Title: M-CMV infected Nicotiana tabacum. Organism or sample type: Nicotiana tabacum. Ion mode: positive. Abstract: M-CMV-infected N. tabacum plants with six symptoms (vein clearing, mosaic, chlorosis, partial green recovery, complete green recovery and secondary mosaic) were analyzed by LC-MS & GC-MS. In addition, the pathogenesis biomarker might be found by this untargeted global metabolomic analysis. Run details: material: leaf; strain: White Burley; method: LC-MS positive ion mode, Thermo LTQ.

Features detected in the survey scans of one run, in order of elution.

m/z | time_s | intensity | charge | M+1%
370.3 | 313 | 2.2e4 | - | -
260.3 | 313 | 1.9e4 | - | -
756.0 | 313 | 1.6e4 | - | -
765.8 | 313 | 1.5e4 | - | -
262.3 | 313 | 1.4e4 | - | -
762.8 | 313 | 1.1e4 | - | -
871.7 | 313 | 1.1e4 | - | -
731.7 | 313 | 1.0e4 | - | -
741.0 | 313 | 1.0e4 | - | -
798.7 | 313 | 1.0e4 | - | -
727.1 | 314 | 4.9e4 | 1 | 50
354.4 | 314 | 3.6e4 | - | -
457.0 | 314 | 3.0e4 | - | -
327.4 | 314 | 2.8e4 | - | -
374.3 | 314 | 2.6e4 | - | -
478.4 | 314 | 2.5e4 | 1 | 40
721.5 | 314 | 1.7e4 | - | -
982.0 | 314 | 1.7e4 | - | -
267.3 | 314 | 1.5e4 | - | -
739.2 | 314 | 1.4e4 | - | -
980.0 | 314 | 1.4e4 | - | -
848.2 | 314 | 1.3e4 | - | -
555.6 | 314 | 1.2e4 | - | -
663.6 | 314 | 1.1e4 | - | -
652.5 | 314 | 1.0e4 | - | -
724.2 | 314 | 2.4e4 | - | -
379.3 | 314 | 2.3e4 | - | -
375.3 | 314 | 1.4e4 | - | -
993.4 | 314 | 1.2e4 | - | -
344.4 | 314 | 3.6e4 | - | -
398.2 | 314 | 1.3e4 | - | -
566.6 | 314 | 1.1e4 | - | -
947.3 | 314 | 1.0e4 | - | -
645.5 | 315 | 5.0e4 | - | -
437.4 | 315 | 4.7e4 | - | -
343.4 | 315 | 4.4e4 | - | -
321.4 | 315 | 2.6e4 | - | -
662.5 | 315 | 2.4e4 | - | -
397.2 | 315 | 2.4e4 | - | -
623.5 | 315 | 1.9e4 | - | -
684.4 | 315 | 1.7e4 | - | -
551.1 | 315 | 1.6e4 | - | -
512.7 | 315 | 1.1e4 | - | -
762.3 | 315 | 1.1e4 | - | -
488.9 | 315 | 1.0e4 | - | -
335.4 | 315 | 3.8e4 | - | -
315.4 | 315 | 3.3e4 | - | -
293.4 | 315 | 3.1e4 | - | -
677.6 | 315 | 3.0e4 | 1 | 54
376.2 | 315 | 2.9e4 | - | -
336.5 | 315 | 1.7e4 | - | -
459.3 | 315 | 1.5e4 | - | -
410.9 | 315 | 1.3e4 | - | -
759.7 | 315 | 1.3e4 | - | -
749.8 | 315 | 1.0e4 | - | -
236.3 | 316 | 2.4e4 | - | -
277.3 | 316 | 2.4e4 | - | -
202.1 | 316 | 1.9e4 | - | -
629.6 | 316 | 1.8e4 | - | -
724.6 | 316 | 1.2e4 | - | -
829.2 | 316 | 1.2e4 | - | -
729.6 | 316 | 4.5e4 | 1 | 46
478.2 | 316 | 4.4e4 | 1 | 26
483.4 | 316 | 2.7e4 | - | -
834.2 | 316 | 2.1e4 | - | -
306.3 | 316 | 2.1e4 | - | -
535.6 | 316 | 1.3e4 | - | -
892.7 | 316 | 1.2e4 | 1 | 59
507.6 | 316 | 1.2e4 | - | -
666.2 | 316 | 5.5e4 | 1 | 50
856.6 | 316 | 1.8e4 | - | -
906.9 | 316 | 1.6e4 | - | -
879.0 | 316 | 1.6e4 | - | -
761.4 | 316 | 1.5e4 | - | -
910.8 | 316 | 1.2e4 | - | -
932.7 | 316 | 1.0e4 | - | -
917.8 | 316 | 1.0e4 | - | -
674.8 | 317 | 3.1e4 | - | -
355.3 | 317 | 2.4e4 | - | -
383.4 | 317 | 1.9e4 | - | -
739.9 | 317 | 1.2e4 | - | -
261.7 | 317 | 1.1e4 | - | -
510.7 | 317 | 1.1e4 | - | -
986.3 | 317 | 1.0e4 | - | -
905.0 | 317 | 1.9e4 | - | -
681.8 | 317 | 1.6e4 | - | -
384.3 | 317 | 1.5e4 | - | -
866.6 | 317 | 1.5e4 | 1 | 76
491.5 | 317 | 1.5e4 | - | -
723.7 | 317 | 1.3e4 | - | -
492.4 | 317 | 1.1e4 | - | -
387.4 | 317 | 1.0e4 | - | -
706.8 | 318 | 2.4e4 | - | -
389.4 | 318 | 2.2e4 | - | -
270.4 | 318 | 1.7e4 | - | -
642.7 | 318 | 1.6e4 | - | -
750.6 | 318 | 1.5e4 | - | -
873.7 | 318 | 1.4e4 | - | -
714.1 | 318 | 1.1e4 | - | -
902.9 | 318 | 1.0e4 | - | -
334.3 | 318 | 2.6e4 | - | -
354.7 | 318 | 2.4e4 | - | -
536.4 | 318 | 1.4e4 | - | -
411.3 | 318 | 1.3e4 | - | -
920.8 | 318 | 1.3e4 | - | -
276.2 | 318 | 1.1e4 | - | -
728.6 | 318 | 1.0e4 | - | -
743.6 | 319 | 3.1e4 | - | -
614.5 | 319 | 2.4e4 | 1 | 38
372.3 | 319 | 1.7e4 | - | -
762.8 | 319 | 1.6e4 | - | -
613.6 | 319 | 1.5e4 | - | -
997.1 | 319 | 1.1e4 | - | -
959.8 | 319 | 1.1e4 | - | -
750.2 | 319 | 1.1e4 | - | -
841.3 | 319 | 1.1e4 | - | -
327.4 | 319 | 4.8e4 | - | -
618.5 | 319 | 4.3e4 | 1 | 63
317.4 | 319 | 4.1e4 | - | -
221.3 | 319 | 3.8e4 | - | -
314.2 | 319 | 2.9e4 | - | -
938.9 | 319 | 1.2e4 | - | -
417.4 | 319 | 1.1e4 | - | -
294.4 | 319 | 4.2e4 | - | -
577.2 | 319 | 2.8e4 | - | -
223.2 | 319 | 2.1e4 | - | -
639.2 | 319 | 2.1e4 | - | -
594.9 | 319 | 1.7e4 | - | -
497.6 | 319 | 1.7e4 | - | -
440.8 | 319 | 1.3e4 | - | -
766.0 | 319 | 1.3e4 | - | -
344.3 | 319 | 1.2e4 | - | -
824.8 | 319 | 1.2e4 | - | -
957.8 | 319 | 1.1e4 | - | -
574.7 | 320 | 4.6e4 | - | -
522.9 | 320 | 4.3e4 | - | -
322.4 | 320 | 3.4e4 | - | -
313.3 | 320 | 2.2e4 | - | -
921.7 | 320 | 1.6e4 | - | -
539.4 | 320 | 1.5e4 | - | -
592.8 | 320 | 1.3e4 | - | -
682.3 | 320 | 1.2e4 | - | -
697.6 | 320 | 1.1e4 | - | -
637.1 | 320 | 1.1e4 | - | -
310.3 | 320 | 3.6e4 | - | -
687.5 | 320 | 1.8e4 | - | -
840.7 | 320 | 1.5e4 | - | -
636.0 | 320 | 1.2e4 | - | -
483.5 | 320 | 1.1e4 | - | -
407.4 | 320 | 9.9e3 | - | -
329.4 | 321 | 5.5e4 | - | -
908.8 | 321 | 1.7e4 | - | -
983.0 | 321 | 1.2e4 | - | -
622.9 | 321 | 1.1e4 | - | -
288.3 | 321 | 5.2e4 | - | -
334.3 | 321 | 3.8e4 | - | -
854.7 | 321 | 3.0e4 | 1 | 50
832.7 | 321 | 2.5e4 | - | -
347.3 | 321 | 2.5e4 | - | -
673.5 | 321 | 2.3e4 | - | -
690.9 | 321 | 1.5e4 | - | -
809.2 | 321 | 1.2e4 | - | -
948.6 | 321 | 1.0e4 | - | -
601.5 | 321 | 2.1e4 | - | -
839.6 | 321 | 1.6e4 | - | -
982.6 | 321 | 1.6e4 | - | -
853.6 | 321 | 1.3e4 | - | -
953.8 | 321 | 1.2e4 | 1 | 92
897.7 | 321 | 1.1e4 | - | -
869.9 | 321 | 1.0e4 | - | -
315.3 | 322 | 4.0e4 | - | -
859.6 | 322 | 2.0e4 | - | -
244.2 | 322 | 1.6e4 | - | -
949.0 | 322 | 1.3e4 | - | -
954.8 | 322 | 1.2e4 | - | -
375.6 | 322 | 1.2e4 | - | -
617.0 | 322 | 1.1e4 | - | -
382.6 | 322 | 1.1e4 | - | -
368.4 | 322 | 1.0e4 | - | -
960.5 | 322 | 4.6e4 | - | -
200.3 | 322 | 2.8e4 | - | -
760.1 | 322 | 2.6e4 | 1 | 56
568.7 | 322 | 1.6e4 | - | -
891.8 | 322 | 1.3e4 | - | -
811.8 | 322 | 1.2e4 | - | -
431.1 | 322 | 1.1e4 | - | -
352.3 | 323 | 2.0e4 | - | -
122.9 | 323 | 1.9e4 | - | -
987.0 | 323 | 1.4e4 | - | -
757.6 | 323 | 1.4e4 | - | -
807.2 | 323 | 1.2e4 | - | -
978.8 | 323 | 1.1e4 | - | -
423.3 | 323 | 1.1e4 | - | -
935.6 | 323 | 1.0e4 | - | -
391.3 | 323 | 4.4e4 | - | -
881.7 | 323 | 3.8e4 | - | -
965.3 | 323 | 3.3e4 | - | -
767.5 | 323 | 3.2e4 | - | -
393.4 | 323 | 3.2e4 | - | -
319.4 | 323 | 2.9e4 | - | -
